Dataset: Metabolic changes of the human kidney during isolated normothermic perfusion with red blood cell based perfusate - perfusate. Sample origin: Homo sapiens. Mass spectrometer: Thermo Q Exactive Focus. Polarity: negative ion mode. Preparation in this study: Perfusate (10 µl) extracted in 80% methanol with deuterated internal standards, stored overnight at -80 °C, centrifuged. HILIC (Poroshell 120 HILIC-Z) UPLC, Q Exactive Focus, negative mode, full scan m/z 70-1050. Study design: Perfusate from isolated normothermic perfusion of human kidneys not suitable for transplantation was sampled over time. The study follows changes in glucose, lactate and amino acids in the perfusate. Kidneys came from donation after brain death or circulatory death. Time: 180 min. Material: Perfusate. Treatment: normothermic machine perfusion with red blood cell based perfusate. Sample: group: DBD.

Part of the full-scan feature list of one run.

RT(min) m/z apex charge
1.50 182.046 8.7e4 -
1.50 447.133 8.4e4 -
1.50 541.456 8.0e4 -
1.50 494.437 7.9e4 -
1.50 150.009 7.2e4 -
1.50 358.992 7.1e4 -
1.50 303.038 6.7e4 -
1.50 348.103 6.3e4 -
1.50 270.399 6.2e4 -
1.50 282.994 4.0e4 -
1.50 156.012 3.8e4 -
1.50 356.170 2.4e5 -
1.50 299.259 2.4e5 -
1.50 269.212 2.0e5 -
1.50 226.006 1.9e5 -
1.50 248.080 1.9e5 2
1.50 271.228 1.4e5 -
1.50 169.087 1.3e5 -
1.50 299.369 1.3e5 -
1.50 311.222 1.3e5 -
1.50 169.123 1.2e5 -
1.50 183.139 1.2e5 -
1.50 222.315 1.2e5 -
1.50 185.118 1.1e5 -
1.50 313.238 1.1e5 -
1.50 495.406 9.9e4 -
1.50 258.152 9.0e4 -
1.50 463.342 8.9e4 -
1.50 221.154 8.7e4 -
1.50 493.389 8.2e4 -
1.50 591.704 7.9e4 -
1.50 573.451 7.9e4 -
1.50 173.118 7.8e4 -
1.50 173.082 7.8e4 -
1.50 236.105 7.4e4 -
1.50 295.227 7.2e4 -
1.50 197.154 7.2e4 -
1.50 511.400 6.9e4 -
1.50 335.367 6.2e4 -
1.50 155.071 6.0e4 -
1.50 577.483 5.4e4 -
1.50 287.222 5.3e4 -
1.50 205.123 4.9e4 -
1.51 244.137 2.4e5 -
1.51 453.176 2.3e5 1
1.51 201.149 2.1e5 -
1.51 467.374 2.1e5 1
1.51 539.431 2.1e5 1
1.51 145.050 1.9e5 -
1.51 445.332 1.7e5 -
1.51 537.415 1.7e5 -
1.51 370.168 1.5e5 -
1.51 447.348 1.5e5 1
1.51 465.359 1.5e5 -
1.51 449.363 1.4e5 -
1.51 143.071 1.3e5 -
1.51 329.189 1.3e5 -
1.51 100.933 1.3e5 -
1.51 213.149 1.2e5 -
1.51 517.390 9.6e4 -
1.51 575.467 9.3e4 -
1.51 591.461 9.1e4 -
1.51 254.622 8.5e4 -
1.51 555.153 8.4e4 -
1.51 306.013 8.0e4 -
1.51 425.363 7.8e4 -
1.51 253.144 7.2e4 -
1.51 215.165 7.1e4 -
1.51 343.212 6.9e4 -
1.51 491.374 6.7e4 -
1.51 439.343 6.7e4 -
1.51 217.144 6.6e4 -
1.51 521.420 5.8e4 -
1.51 425.145 5.8e4 -
1.51 567.463 5.8e4 -
1.51 195.139 5.8e4 -
1.51 183.102 5.7e4 -
1.51 433.332 5.7e4 -
1.51 371.243 5.6e4 -
1.51 315.181 5.6e4 -
1.51 211.097 5.5e4 -
1.51 391.285 5.2e4 -
1.51 221.082 4.5e4 -
1.51 161.072 4.5e4 -
1.51 155.107 4.4e4 -
1.51 353.160 2.3e5 -
1.51 187.134 1.0e5 -
1.51 370.060 1.0e5 -
1.51 308.060 9.7e4 -
1.51 150.056 8.8e4 -
1.51 519.406 7.1e4 -
1.51 270.207 6.3e4 -
1.51 364.055 5.8e4 -
1.51 201.113 5.6e4 -
1.51 167.107 5.5e4 -
1.51 150.989 5.0e4 -
1.51 243.160 4.5e4 -
1.52 183.015 1.7e5 -
1.52 336.327 1.1e5 -
1.52 131.071 5.8e4 -
